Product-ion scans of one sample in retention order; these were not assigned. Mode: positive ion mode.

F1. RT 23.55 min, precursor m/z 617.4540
mass/charge	abundance
55.0188	100
76.8858	56
83.0860	49
86.0971	82
197.0534	50
219.0819	48
275.7730	54
490.1627	50

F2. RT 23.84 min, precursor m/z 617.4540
mass/charge	abundance
57.9196	56
83.0860	49
87.0996	52
137.9182	53
247.1309	86
248.1333	100
325.9666	50

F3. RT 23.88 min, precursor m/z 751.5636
mass/charge	abundance
57.0708	7
86.0970	100
87.1003	6
227.8045	5
227.8240	6
299.7482	5

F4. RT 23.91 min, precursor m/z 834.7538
mass/charge	abundance
67.0550	64
69.0706	54
71.0862	41
81.0705	63
83.0857	33
91.0581	64
95.0860	89
109.1012	57
167.0561	32
184.0731	100

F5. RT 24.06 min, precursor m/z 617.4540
mass/charge	abundance
83.0863	100
131.1112	92
335.7632	95
554.3141	99

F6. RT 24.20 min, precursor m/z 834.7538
mass/charge	abundance
67.0553	28
91.0578	58
95.0858	41
184.0737	100
303.0252	27
408.1550	29
442.2114	29
467.2828	30
544.6088	28
716.0022	35

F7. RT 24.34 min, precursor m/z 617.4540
mass/charge	abundance
67.9936	74
69.0704	100
86.0972	81
104.1075	80
104.9499	78
185.2391	77
338.1258	85
415.7050	83
463.5515	95
534.9484	71

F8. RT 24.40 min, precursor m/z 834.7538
mass/charge	abundance
64.9659	12
86.0971	26
91.0581	14
115.9779	12
156.1601	11
184.0732	100
323.8391	12
403.0761	12
638.3732	11

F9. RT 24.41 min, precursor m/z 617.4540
mass/charge	abundance
93.9436	73
95.0864	100
317.1764	85
357.3541	95
537.6088	86

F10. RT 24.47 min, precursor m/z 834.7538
mass/charge	abundance
61.9540	18
86.0972	18
91.0580	48
184.0737	100
464.0733	19
544.9761	23

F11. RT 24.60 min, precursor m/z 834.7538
mass/charge	abundance
88.0232	21
91.0578	42
167.2025	20
184.0735	100
251.9373	21
299.0595	21
435.3247	20
721.9567	26
757.5330	27

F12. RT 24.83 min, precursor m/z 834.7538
mass/charge	abundance
61.9443	40
91.0581	70
184.0733	100
345.1643	35
381.0525	34
523.1523	47
774.3572	40

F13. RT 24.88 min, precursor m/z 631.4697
mass/charge	abundance
59.0887	64
63.0648	76
101.9012	77
193.0491	83
218.9599	82
242.1750	95
278.9777	84
366.2195	100
396.2943	88

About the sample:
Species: Homo sapiens
Acquired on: Q Exactive Plus
Run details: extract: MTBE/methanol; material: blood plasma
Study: Epilipidomics platform for holistic profiling of oxidized complex lipids in blood plasma of obese individuals
